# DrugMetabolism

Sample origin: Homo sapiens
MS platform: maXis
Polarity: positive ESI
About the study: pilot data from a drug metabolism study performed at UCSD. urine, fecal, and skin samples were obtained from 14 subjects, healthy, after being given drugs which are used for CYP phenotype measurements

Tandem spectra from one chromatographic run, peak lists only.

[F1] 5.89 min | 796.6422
strong (>30%): 184.0710
medium (5-30%): 506.9464 792.5872 794.1491 794.5909
weak (<5%): 185.0780 288.7828 413.2650

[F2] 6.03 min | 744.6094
strong (>30%): 184.0715
medium (5-30%): 81.0320 117.0926 124.9977 175.1337 196.8665 235.1517 239.0952 255.7647 381.0542 431.7705 463.2203 472.9699 569.3738 592.3493 621.1011 635.5764 651.2168 731.7220 735.1592 741.5712 742.5744

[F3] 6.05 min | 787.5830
strong (>30%): 184.0720
medium (5-30%): 185.0736

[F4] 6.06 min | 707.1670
strong (>30%): 707.1680
medium (5-30%): 357.0680
weak (<5%): 80.9467 149.0480 225.0435 268.9931 284.8182 285.1292 300.0602 331.1342 336.3175 355.0699 356.0694 362.0208 372.1019 375.0992 430.0829 431.0897 447.1285 491.8109 647.5710 705.5912

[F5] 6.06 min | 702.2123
strong (>30%): 223.0630 281.0510 298.0811 355.0655 356.0708 359.0278 371.1005 372.1055 373.1023 429.0858 445.1212 447.1228
medium (5-30%): 267.0019 285.0058 299.0655 324.9957 341.0147 357.0677 360.0233 430.0909 431.0766 647.5579

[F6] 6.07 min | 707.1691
strong (>30%): 707.1689
weak (<5%): 80.9481 224.0611 299.0540 299.0793 301.0562 355.0708 356.0669 357.0692 358.0696 371.1049 372.1056 373.0934 374.1003 375.0972 429.0848 430.0892 431.0790 445.1218 447.1181 448.1293 659.8425

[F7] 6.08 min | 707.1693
strong (>30%): 707.1692
medium (5-30%): 80.9491 373.0988
weak (<5%): 82.9456 191.0042 192.0002 217.0895 226.0617 231.9725 251.1281 288.0053 299.0756 300.0675 355.0626 356.0714 358.0569 361.0204 372.1002 431.0886 445.1197 480.0206 647.5458

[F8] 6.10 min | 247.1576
strong (>30%): 124.0862
medium (5-30%): 92.0452 125.0882 126.0971 189.1100 205.1679
weak (<5%): 205.9910

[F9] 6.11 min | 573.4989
strong (>30%): 573.4958
medium (5-30%): 96.9218 120.0009 136.0479 200.8636 279.2384 334.8268 342.7781 358.1513 378.9456 404.9712 430.9431 485.8195 487.3521 490.4673 498.8134 506.3527 529.7939 531.3546 550.8494 570.2594 571.4734

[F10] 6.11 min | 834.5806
strong (>30%): 184.0682 324.1908 507.4168 651.5322 652.5442 775.5197 776.5373
medium (5-30%): 306.8658 386.2776 394.8065 431.3164 459.9128 500.8895 560.5507 565.8342 568.6702 617.3669 649.5112 651.2259 707.3401 777.5335 831.5362

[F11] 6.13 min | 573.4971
strong (>30%): 573.4977
medium (5-30%): 136.0464 249.1143 262.8953 291.8719 295.8923 321.2073 333.1212 337.1758 341.1911 341.2784 345.7368 353.2721 394.3784 396.2623 404.7364 420.7341 424.9555 455.3336 455.9024 461.0229 570.5611

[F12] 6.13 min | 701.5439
strong (>30%): 701.5499
medium (5-30%): 138.9027 187.9879 217.2126 223.0618 254.8215 264.9930 323.2278 333.2047 355.0665 371.0923 417.7802 428.7538 445.1187 447.1139 447.2550 533.6911 535.4393 559.5120 560.5311 618.9673 683.5403
